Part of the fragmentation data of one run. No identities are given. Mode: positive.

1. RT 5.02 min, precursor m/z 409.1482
high [above 25% of base peak] | 409.1423
mid [5-25%] | 257.1175	271.1318	285.1109	289.1049	303.1249	317.1404	331.1196	345.1301	345.1698	349.1315	363.1414	391.1320	391.1816

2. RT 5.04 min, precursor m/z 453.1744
high [above 25% of base peak] | 453.1802
mid [5-25%] | 114.0905	287.1263	315.1221	329.1383	339.1216	357.1314	371.1508	375.1438	389.1600	393.1632	417.1534	421.1545	435.1669

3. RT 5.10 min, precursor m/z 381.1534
high [above 25% of base peak] | 363.1416	381.1497
mid [5-25%] | 243.1015	257.1166	275.1239	285.1108	289.1402	303.1213	317.1374	321.1346	331.1150	335.1469	345.1322	345.1691

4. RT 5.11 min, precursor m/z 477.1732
high [above 25% of base peak] | 477.1742
mid [5-25%] | 53.0192	381.1327	399.1432	433.1897	459.1597	459.2191
low [below 5%] | 283.1336	353.1398	357.1359	413.1604	415.1748	431.1640	445.1489

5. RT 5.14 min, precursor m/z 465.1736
high [above 25% of base peak] | 465.1767
mid [5-25%] | 327.1242	341.1371	345.1315	359.1495	369.1286	387.1417	403.1729	433.1524	447.1618
low [below 5%] | 355.1530	383.1478	401.1608	405.1579

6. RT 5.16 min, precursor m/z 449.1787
high [above 25% of base peak] | 325.1436	329.1393	343.1547	353.1400	357.1344	371.1517	385.1652	387.1804	389.1620	403.1763	405.1478	413.1593	417.1577	431.1720

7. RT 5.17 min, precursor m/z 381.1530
high [above 25% of base peak] | 381.1498
mid [5-25%] | 257.1161	275.1259	285.1120	289.1417	299.1275	303.1224	317.1387	321.1339	335.1486	345.1313	349.1244	363.1404	363.1894

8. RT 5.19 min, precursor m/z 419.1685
high [above 25% of base peak] | 419.1717
mid [5-25%] | 295.1337	299.1288	313.1447	327.1246	327.1609	337.1448	341.1405	355.1568	359.1529	373.1678	387.1438	401.1630	401.2065

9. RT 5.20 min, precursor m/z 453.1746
high [above 25% of base peak] | 453.1762
mid [5-25%] | 205.0853	297.1147	311.1281	329.1354	339.1235	347.1457	357.1343	361.1326	375.1461	393.1666	407.1747	421.1553	435.1625

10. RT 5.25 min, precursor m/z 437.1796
high [above 25% of base peak] | 437.1861
mid [5-25%] | 299.1281	313.1436	317.1392	331.1552	341.1393	359.1512	373.1645	377.1651	391.1775	393.1500	401.1579	405.1588	419.1727

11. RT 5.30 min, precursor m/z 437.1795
high [above 25% of base peak] | 271.1328	295.1321	313.1422	327.1214	331.1169	331.1537	341.1375	345.1328	359.1483	373.1636	377.1642	391.1800	405.1597	419.1714

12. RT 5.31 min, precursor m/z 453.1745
high [above 25% of base peak] | 453.1771
mid [5-25%] | 283.1329	311.1272	315.1211	329.1383	357.1309	375.1427	385.1290	389.1589	393.1581	407.1815	417.1598	421.1546	435.1649

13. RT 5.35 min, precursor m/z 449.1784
high [above 25% of base peak] | 449.1845
mid [5-25%] | 311.1274	325.1426	329.1393	343.1540	353.1394	371.1501	385.1643	389.1591	403.1741	405.1450	413.1549	431.1697
low [below 5%] | 357.1712

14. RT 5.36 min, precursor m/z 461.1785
high [above 25% of base peak] | 461.1832
mid [5-25%] | 355.1537	383.1479	401.1585	415.1734	429.1544	443.1661
low [below 5%] | 309.1472	337.1431	351.1586	365.1372	369.1701	397.1622	399.1800

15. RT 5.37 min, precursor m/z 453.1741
high [above 25% of base peak] | 453.1767
mid [5-25%] | 227.1058	287.1262	301.1069	311.1267	315.1239	329.1380	357.1302	361.1304	375.1431	389.1601	393.1607	407.1768	435.1614

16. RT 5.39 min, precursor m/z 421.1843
high [above 25% of base peak] | 297.1475	315.1292	315.1583	343.1219	343.1479	357.1696	361.1287	361.1624	375.1395	375.1817	377.1566	385.1633	403.1304	403.1760

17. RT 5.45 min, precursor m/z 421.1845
high [above 25% of base peak] | 421.1909
mid [5-25%] | 287.1266	315.1529	325.1427	329.1385	343.1217	343.1504	357.1696	361.1246	361.1643	375.1798	377.1574	403.1276	403.1756

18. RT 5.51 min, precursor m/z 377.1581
high [above 25% of base peak] | 377.1606
mid [5-25%] | 257.1157	271.1314	285.1105	285.1462	289.1442	299.1287	313.1445	315.1588	317.1400	331.1557	341.1398	359.1508	359.1875

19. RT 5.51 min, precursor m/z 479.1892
high [above 25% of base peak] | 323.1293	337.1436	341.1406	355.1541	359.1515	373.1603	383.1505	401.1629	417.1920	419.1751	433.1882	435.1638	447.1715	461.1791

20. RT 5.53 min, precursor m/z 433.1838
high [above 25% of base peak] | 313.1419	327.1213	327.1581	341.1366	355.1531	359.1498	369.1695	373.1255	373.1646	387.1413	387.1799	401.1638	415.1263	415.1759

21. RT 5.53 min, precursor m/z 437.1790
high [above 25% of base peak] | 437.1835
mid [5-25%] | 299.1276	313.1428	327.1592	331.1542	341.1379	345.1341	355.1508	359.1493	373.1652	377.1609	393.1482	401.1552	419.1684

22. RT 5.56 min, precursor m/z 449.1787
high [above 25% of base peak] | 449.1834
mid [5-25%] | 283.1317	297.1483	311.1271	325.1422	343.1538	353.1385	357.1703	371.1503	385.1645	389.1571	403.1759	413.1546	431.1675

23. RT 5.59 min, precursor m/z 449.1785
high [above 25% of base peak] | 449.1816
mid [5-25%] | 311.1280	325.1436	329.1392	343.1546	353.1395	371.1502	385.1662	389.1610	403.1749	417.1541	431.1669
low [below 5%] | 357.1330	367.1547

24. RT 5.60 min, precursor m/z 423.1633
high [above 25% of base peak] | 423.1597
mid [5-25%] | 285.1124	299.1276	303.1195	317.1396	327.1243	345.1351	359.1494	359.1813	363.1418	377.1590	391.1336	405.1491	405.1992

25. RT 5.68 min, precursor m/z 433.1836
high [above 25% of base peak] | 309.1500	313.1449	327.1244	327.1603	337.1454	341.1692	351.1612	355.1560	369.1717	373.1677	387.1815	397.1673	401.1626	415.1739

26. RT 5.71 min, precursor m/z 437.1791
high [above 25% of base peak] | 437.1823
mid [5-25%] | 285.1472	295.1305	299.1284	313.1443	331.1559	341.1391	359.1472	373.1659	377.1586	391.1746	393.1494	405.1577	419.1674

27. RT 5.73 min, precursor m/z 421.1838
high [above 25% of base peak] | 421.1900
mid [5-25%] | 283.1315	315.1594	325.1445	339.1597	343.1552	357.1712	361.1311	361.1589	375.1429	375.1765	377.1548	385.1653	403.1736

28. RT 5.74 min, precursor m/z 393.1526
high [above 25% of base peak] | 393.1488
mid [5-25%] | 273.1109	287.1259	301.1438	315.1237	315.1592	329.1399	329.1753	333.1348	347.1506	357.1713	361.1246	375.1378	375.1816

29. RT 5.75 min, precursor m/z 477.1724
high [above 25% of base peak] | 477.1653
mid [5-25%] | 53.0191	433.1820	445.1440	459.2097
low [below 5%] | 53.0233	339.1609	353.1724	381.1708	399.1839	413.1960	415.1734	431.2082	459.1645

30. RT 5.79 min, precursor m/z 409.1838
high [above 25% of base peak] | 209.0778	223.0928	257.1166	285.1123	313.1438	327.1600	331.1187	331.1550	345.1692	363.1415	363.1848	373.1624	391.1300	391.1768

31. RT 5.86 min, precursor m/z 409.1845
high [above 25% of base peak] | 409.1893
mid [5-25%] | 271.1319	285.1483	303.1588	313.1426	327.1581	331.1169	331.1541	345.1695	349.1638	363.1883	373.1648	391.1306	391.1757

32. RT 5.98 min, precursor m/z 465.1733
high [above 25% of base peak] | 465.1686
mid [5-25%] | 433.1398	447.1547
low [below 5%] | 327.1570	341.1367	369.1652	387.1397	387.1801	401.2003	403.1720	405.1490	421.1859	429.1926	447.2131

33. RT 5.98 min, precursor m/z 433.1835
high [above 25% of base peak] | 433.1880
mid [5-25%] | 309.1461	327.1573	341.1740	355.1528	369.1672	373.1641	387.1793	415.1710
low [below 5%] | 337.1411	341.1365	369.2045	371.1826	397.1599

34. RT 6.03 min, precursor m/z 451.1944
high [above 25% of base peak] | 313.1422	327.1586	341.1378	341.1741	345.1673	355.1531	359.1481	373.1631	391.1788	405.1953	407.1675	419.1233	419.1729	433.1884

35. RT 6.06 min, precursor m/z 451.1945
high [above 25% of base peak] | 285.1125	295.1315	299.1256	313.1403	327.1570	345.1677	355.1519	373.1634	387.1823	389.1507	391.1771	405.1939	419.1220	433.1854

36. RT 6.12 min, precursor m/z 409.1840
high [above 25% of base peak] | 409.1879
mid [5-25%] | 271.1320	285.1110	285.1456	313.1425	331.1169	331.1531	345.1693	349.1295	349.1685	363.1947	373.1596	377.1613	391.1775

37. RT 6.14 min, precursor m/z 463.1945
high [above 25% of base peak] | 463.2006
mid [5-25%] | 325.1414	339.1554	343.1525	357.1704	367.1535	385.1662	399.1773	403.1764	417.1908	431.1736	445.1827
low [below 5%] | 371.1833	419.1649

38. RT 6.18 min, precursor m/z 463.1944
high [above 25% of base peak] | 463.2009
mid [5-25%] | 325.1443	339.1604	357.1704	367.1547	371.1877	385.1665	399.1804	403.1738	427.1710	431.1719	445.1822
low [below 5%] | 341.1696	419.1676

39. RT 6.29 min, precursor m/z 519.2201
high [above 25% of base peak] | 109.0645	165.0909	177.0908	189.1279	333.1445	335.1653	349.1429	363.1615	367.1556	457.2228	459.2024	475.2305	487.2079	501.2190

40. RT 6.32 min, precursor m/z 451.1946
high [above 25% of base peak] | 451.1999
mid [5-25%] | 313.1449	327.1606	331.1552	341.1396	345.1727	355.1557	373.1635	387.1832	391.1743	405.1945	419.1728	433.1866
low [below 5%] | 377.1633

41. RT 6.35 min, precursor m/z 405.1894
high [above 25% of base peak] | 405.1917
mid [5-25%] | 299.1307	299.1611	313.1440	317.1739	327.1588	341.1746	345.1346	345.1684	359.1861	361.1628	373.1648	387.1419	387.1815

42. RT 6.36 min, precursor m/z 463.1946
high [above 25% of base peak] | 463.1997
mid [5-25%] | 339.1591	367.1552	385.1640	401.1935	403.1734	417.1875	431.1727	445.1791
low [below 5%] | 325.1418	353.1678	371.1842	399.1765	445.2223

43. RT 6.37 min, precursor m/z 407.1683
high [above 25% of base peak] | 407.1645
mid [5-25%] | 241.1215	283.1319	301.1429	329.1385	329.1748	343.1594	343.1901	347.1492	361.1653	371.1836	375.1398	389.1586	389.1983

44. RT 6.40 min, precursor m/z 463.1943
high [above 25% of base peak] | 463.1975
mid [5-25%] | 325.1416	339.1581	357.1677	367.1533	385.1611	399.1806	445.1810
low [below 5%] | 297.1469	329.1378	403.1749	417.1882	419.2036	431.1682

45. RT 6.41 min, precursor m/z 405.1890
high [above 25% of base peak] | 405.1921
mid [5-25%] | 285.1476	299.1311	313.1416	327.1213	327.1574	341.1729	345.1312	345.1682	359.1845	369.1683	373.1628	387.1401	387.1783

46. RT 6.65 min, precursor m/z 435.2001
high [above 25% of base peak] | 315.1585	329.1742	339.1583	343.1536	357.1691	371.1849	375.1387	375.1808	389.2009	391.1713	399.1767	403.1296	403.1773	417.1904

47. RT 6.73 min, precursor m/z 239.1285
high [above 25% of base peak] | 89.0589	179.1058	181.0859	183.1164	197.0946	197.1318	211.0745	211.1107	211.1480	221.1320	224.1194

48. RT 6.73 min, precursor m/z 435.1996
high [above 25% of base peak] | 435.2053
mid [5-25%] | 311.1622	325.1418	329.1359	329.1729	339.1577	357.1695	371.1847	375.1400	375.1801	389.1980	403.1318	403.1752	417.1898

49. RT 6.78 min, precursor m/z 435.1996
high [above 25% of base peak] | 435.2051
mid [5-25%] | 325.1422	329.1407	329.1741	339.1582	357.1700	361.1629	371.1855	375.1835	389.1951	391.2110	403.1352	403.1733	417.1883

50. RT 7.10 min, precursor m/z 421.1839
high [above 25% of base peak] | 421.1800
mid [5-25%] | 283.1335	315.1596	329.1390	329.1761	343.1557	357.2087	359.1834	361.1636	375.1816	385.1628	389.1571	403.1675	403.2191

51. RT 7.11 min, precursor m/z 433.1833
high [above 25% of base peak] | 433.1798
mid [5-25%] | 345.2064	373.1609	389.1928	401.1566	415.1662	415.2193
low [below 5%] | 327.1605	341.1765	355.1508	355.1927	369.1689	369.2058	387.2193

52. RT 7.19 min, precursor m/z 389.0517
high [above 25% of base peak] | 389.0516
low [below 5%] | 297.1477	297.1842	311.1635	315.1587	325.1791	329.1382	329.1742	343.1543	343.1905	345.1665	353.1732	357.1690	371.1848

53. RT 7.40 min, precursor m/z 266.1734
high [above 25% of base peak] | 266.1700
mid [5-25%] | 238.0942	252.1309
low [below 5%] | 52.8986	79.8995	168.0008	218.0882	249.0471	251.1069	252.9407

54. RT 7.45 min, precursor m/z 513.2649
high [above 25% of base peak] | 513.2646
mid [5-25%] | 241.1035	295.1502
low [below 5%] | 57.0295	147.0646	183.1007	201.1112	273.1680	296.1533

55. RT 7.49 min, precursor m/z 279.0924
high [above 25% of base peak] | 279.0929
low [below 5%] | 109.0648	219.0548	219.1014	219.1365	233.1129	233.1507	237.1284	243.1382	251.1072	251.1435	261.1082	261.1451	261.1850

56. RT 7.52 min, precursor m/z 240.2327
high [above 25% of base peak] | 240.2311
low [below 5%] | 180.0885	183.1740	212.1151

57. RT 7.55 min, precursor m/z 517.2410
high [above 25% of base peak] | 121.1009	135.1156	165.0899	177.0910	191.1068	217.1232	219.1002	219.1372	233.1161	245.0816	269.1541	393.2077	473.2171	499.2341

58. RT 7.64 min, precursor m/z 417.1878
high [above 25% of base peak] | 417.1866
mid [5-25%] | 311.1628	339.1566	357.1685	371.1838	399.1741
low [below 5%] | 329.1731	353.1750	353.2095	357.2055	371.2203	373.1981	385.1636	399.2204

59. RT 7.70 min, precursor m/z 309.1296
high [above 25% of base peak] | 309.1294
mid [5-25%] | 247.2020
low [below 5%] | 123.0798	203.1062	221.1317	231.1373	239.1054	245.1534	281.1157	281.1528	281.1881	291.1357	291.1601	291.1940

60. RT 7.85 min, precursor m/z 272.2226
high [above 25% of base peak] | 91.1248	211.2032	212.1149	216.1452	230.1605	257.1333

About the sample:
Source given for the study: environmental samples
MS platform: Q Exactive
This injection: setting: GOSHIP cruise, Pacific, deep water (>500 m); material: deep seawater dissolved organic matter
Title: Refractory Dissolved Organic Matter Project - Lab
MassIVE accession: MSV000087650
